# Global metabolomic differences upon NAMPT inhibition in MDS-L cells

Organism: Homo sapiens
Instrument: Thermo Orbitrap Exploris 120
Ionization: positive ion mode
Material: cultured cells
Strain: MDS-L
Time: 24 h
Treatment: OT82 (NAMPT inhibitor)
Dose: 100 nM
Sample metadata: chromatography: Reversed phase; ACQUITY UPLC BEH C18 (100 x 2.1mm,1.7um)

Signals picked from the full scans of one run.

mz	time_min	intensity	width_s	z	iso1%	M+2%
838.839	2.49	7.8e4	11	-	-	-
448.291	2.50	2.2e5	8	1	32	-
634.453	2.50	1.7e5	2	1	42	-
399.272	2.50	1.0e5	1	-	-	-
443.298	2.50	8.7e4	1	-	-	-
639.408	2.50	6.8e4	2	1	49	-
487.340	2.50	5.0e4	2	-	-	-
440.385	2.50	4.8e4	1	-	-	-
734.569	2.50	4.4e4	1	-	-	-
427.220	2.50	4.3e4	4	-	-	-
683.434	2.50	3.8e4	2	-	-	-
462.367	2.50	3.7e4	2	-	-	-
441.189	2.50	3.4e4	2	-	-	-
708.512	2.50	3.2e4	8	-	-	-
352.292	2.50	3.1e4	3	-	-	-
90.008	2.50	3.1e4	2	-	-	-
69.045	2.50	1.2e5	13	-	-	-
602.351	2.50	9.2e4	2	1	38	-
355.246	2.50	7.2e4	1	-	-	-
579.275	2.50	5.6e4	2	-	-	-
99.055	2.51	4.0e5	1	-	-	-
179.093	2.51	5.4e4	1	-	-	-
132.531	2.51	3.3e4	4	-	-	-
89.507	2.51	2.4e5	12	-	-	-
590.427	2.51	1.2e5	2	1	35	-
595.382	2.51	6.1e4	2	1	48	-
551.356	2.52	1.1e5	2	1	36	-
361.271	2.52	3.0e4	2	-	-	-
546.400	2.52	1.2e5	2	1	39	-
770.851	2.52	1.0e5	13	-	-	-
624.848	2.52	7.5e4	12	-	-	-
586.453	2.52	5.2e4	2	-	-	-
460.270	2.52	2.3e5	7	-	-	-
507.330	2.52	1.5e5	2	1	30	-
502.374	2.52	1.0e5	2	1	28	-
458.348	2.52	9.7e4	2	1	27	-
523.246	2.52	6.9e4	2	-	-	-
542.427	2.52	5.6e4	2	-	-	-
510.277	2.52	3.3e4	1	-	-	-
547.382	2.52	3.1e4	4	-	-	-
637.494	2.52	3.1e4	1	-	-	-
659.477	2.52	3.0e4	2	-	-	-
530.348	2.53	3.5e5	2	1	34	5
507.272	2.53	3.3e5	2	1	32	6
463.303	2.53	1.8e5	2	1	24	-
95.061	2.53	5.7e4	2	-	-	-
101.035	2.53	5.1e4	4	-	-	-
502.317	2.53	5.0e4	1	-	-	-
414.322	2.53	4.7e4	2	-	-	-
70.065	2.53	4.1e4	2	-	-	-
114.103	2.53	3.9e4	2	-	-	-
136.087	2.53	3.7e4	4	-	-	-
578.348	2.53	3.3e4	2	1	40	-
99.055	2.53	4.5e5	1	-	-	-
83.061	2.53	3.7e5	1	-	-	-
87.092	2.53	3.5e5	2	-	-	-
128.118	2.53	3.3e5	2	-	-	-
126.103	2.53	1.8e5	2	-	-	-
101.071	2.53	1.3e5	4	-	-	-
111.092	2.53	1.3e5	2	-	-	-
153.113	2.53	1.3e5	1	-	-	-
419.277	2.53	1.3e5	2	1	20	-
112.087	2.53	9.3e4	2	-	-	-
190.135	2.53	9.0e4	1	-	-	-
113.108	2.53	8.8e4	1	-	-	-
97.076	2.53	8.8e4	3	-	-	-
110.071	2.53	8.6e4	3	-	-	-
155.129	2.53	8.3e4	2	-	-	-
167.129	2.53	8.0e4	3	-	-	-
99.092	2.53	6.7e4	1	-	-	-
169.145	2.53	6.2e4	2	-	-	-
138.103	2.53	5.6e4	2	-	-	-
140.118	2.53	5.3e4	3	-	-	-
154.134	2.53	5.1e4	2	-	-	-
122.071	2.53	4.7e4	4	-	-	-
96.068	2.53	4.7e4	3	-	-	-
194.140	2.53	3.7e4	2	-	-	-
101.107	2.53	3.6e4	3	-	-	-
152.118	2.53	3.5e4	3	-	-	-
142.134	2.53	3.1e4	2	-	-	-
125.107	2.53	3.1e4	4	-	-	-
103.087	2.53	3.1e4	2	-	-	-
160.074	2.53	3.0e4	4	-	-	-
123.079	2.54	1.3e5	4	-	-	-
163.098	2.54	1.0e5	2	-	-	-
375.251	2.54	8.3e4	2	1	25	-
498.400	2.54	7.4e4	2	1	32	-
179.093	2.54	6.3e4	2	-	-	-
503.356	2.54	5.1e4	2	1	37	-
151.098	2.54	4.1e4	4	-	-	-
386.327	2.54	4.0e4	2	-	-	-
161.082	2.54	3.9e4	2	-	-	-
176.106	2.54	3.8e4	3	-	-	-
358.295	2.54	3.5e4	2	-	-	-
464.831	2.54	3.1e4	2	2	35	-
442.353	2.54	3.0e4	2	-	-	-
363.251	2.54	4.2e5	2	1	18	-
454.374	2.55	6.5e4	2	1	28	-
459.329	2.55	6.3e4	2	1	30	-
453.168	2.55	4.5e4	6	-	-	-
461.273	2.55	6.9e4	7	1	20	-
443.241	2.55	6.1e4	2	-	-	-
410.348	2.55	5.3e4	2	1	20	-
369.384	2.55	4.0e4	7	-	-	-
415.303	2.56	1.5e5	2	1	21	-
421.794	2.56	4.5e4	2	-	-	-
570.473	2.56	3.8e4	4	1	48	-
548.314	2.56	3.0e4	1	-	-	-
485.113	2.56	3.8e5	2	1	35	23
371.277	2.56	1.5e5	2	1	24	-
400.379	2.56	1.4e5	5	1	30	-
463.131	2.56	6.8e4	1	1	31	-
534.275	2.56	6.8e4	1	-	-	-
511.199	2.56	5.4e4	1	-	-	-
501.087	2.56	5.3e4	1	1	27	-
366.321	2.56	4.9e4	2	-	-	-
409.383	2.56	4.4e4	10	1	38	-
480.157	2.56	4.1e4	1	-	-	-
350.327	2.56	6.7e4	2	1	18	-
305.269	2.56	4.1e4	2	-	-	-
327.251	2.57	2.3e5	2	1	16	-
760.823	2.57	4.0e4	11	-	-	-
322.295	2.57	3.8e4	2	-	-	-
487.834	2.57	3.6e4	2	2	33	-
361.177	2.57	3.1e4	1	-	-	-
283.224	2.58	9.7e4	2	-	-	-
465.821	2.58	4.0e4	2	-	-	-
399.214	2.58	3.2e4	6	-	-	-
801.553	2.58	3.0e4	4	1	45	-
463.343	2.58	3.4e4	4	2	67	-
443.807	2.59	5.4e4	2	2	46	-
688.521	2.59	1.0e5	2	1	38	-
446.285	2.59	3.6e4	1	2	37	-
311.219	2.59	3.6e4	2	-	-	-
446.888	2.59	3.4e4	11	-	-	-
693.477	2.60	6.0e4	2	1	35	-
822.483	2.60	3.4e4	3	-	-	-
692.835	2.60	5.8e4	12	-	-	-
424.272	2.60	3.7e4	2	-	-	-
644.495	2.61	2.0e5	2	1	33	9
649.450	2.61	1.0e5	2	1	31	-
378.322	2.61	5.1e4	2	-	-	-
502.293	2.61	4.1e4	7	-	-	-
600.469	2.61	2.7e5	2	1	33	8
700.314	2.62	4.5e5	2	1	38	8
727.275	2.62	4.3e5	2	1	38	9
561.398	2.62	2.6e5	2	1	34	5
605.424	2.62	1.5e5	2	1	45	-
863.250	2.62	1.0e5	2	1	38	-
696.342	2.62	4.1e4	2	-	-	-
556.442	2.62	4.5e5	2	1	31	6
795.263	2.62	1.5e5	2	1	40	9
974.959	2.62	1.2e5	1	-	-	-
710.395	2.62	9.1e4	2	1	36	-
680.348	2.62	6.3e4	1	-	-	-
931.237	2.62	5.9e4	2	-	-	-
972.481	2.62	4.3e4	1	2	119	-
540.447	2.62	4.0e4	2	1	26	-
407.656	2.62	3.7e4	2	2	56	-
99.055	2.63	4.5e5	2	-	-	-
87.092	2.63	3.1e5	1	-	-	-
128.118	2.63	2.8e5	1	-	-	-
126.103	2.63	1.9e5	1	-	-	-
111.092	2.63	1.4e5	2	-	-	-
97.076	2.63	1.3e5	1	-	-	-
113.107	2.63	1.1e5	1	-	-	-
110.071	2.63	1.0e5	1	-	-	-
112.087	2.63	1.0e5	1	-	-	-
123.079	2.63	1.0e5	2	-	-	-
675.262	2.63	9.8e4	3	1	38	-
202.135	2.63	7.6e4	2	-	-	-
98.071	2.63	7.0e4	1	-	-	-
70.065	2.63	5.6e4	2	-	-	-
138.103	2.63	5.1e4	1	-	-	-
122.071	2.63	4.9e4	1	-	-	-
136.087	2.63	4.2e4	1	-	-	-
101.108	2.63	3.8e4	1	-	-	-
109.076	2.63	3.7e4	1	-	-	-
74.060	2.63	3.4e4	2	-	-	-
96.068	2.63	3.4e4	1	-	-	-
114.103	2.63	3.3e4	1	-	-	-
125.107	2.63	3.3e4	1	-	-	-
84.081	2.63	3.2e4	6	-	-	-
101.035	2.63	3.2e4	1	-	-	-
152.118	2.63	3.0e4	1	-	-	-
517.371	2.63	4.7e5	3	1	27	5
496.421	2.65	1.1e5	2	1	29	-
111.092	2.65	2.0e5	1	-	-	-
140.082	2.65	1.9e5	5	-	-	-
123.079	2.65	1.5e5	3	-	-	-
112.112	2.65	1.4e5	21	-	-	-
153.113	2.65	1.1e5	5	-	-	-
113.107	2.65	1.0e5	2	-	-	-
574.317	2.65	6.8e4	2	1	36	-
95.061	2.65	6.6e4	3	-	-	-
107.061	2.65	6.2e4	2	-	-	-
108.068	2.65	5.5e4	3	-	-	-
138.066	2.65	3.8e4	3	-	-	-
610.317	2.65	3.3e4	2	-	-	-
409.293	2.65	3.1e4	2	-	-	-
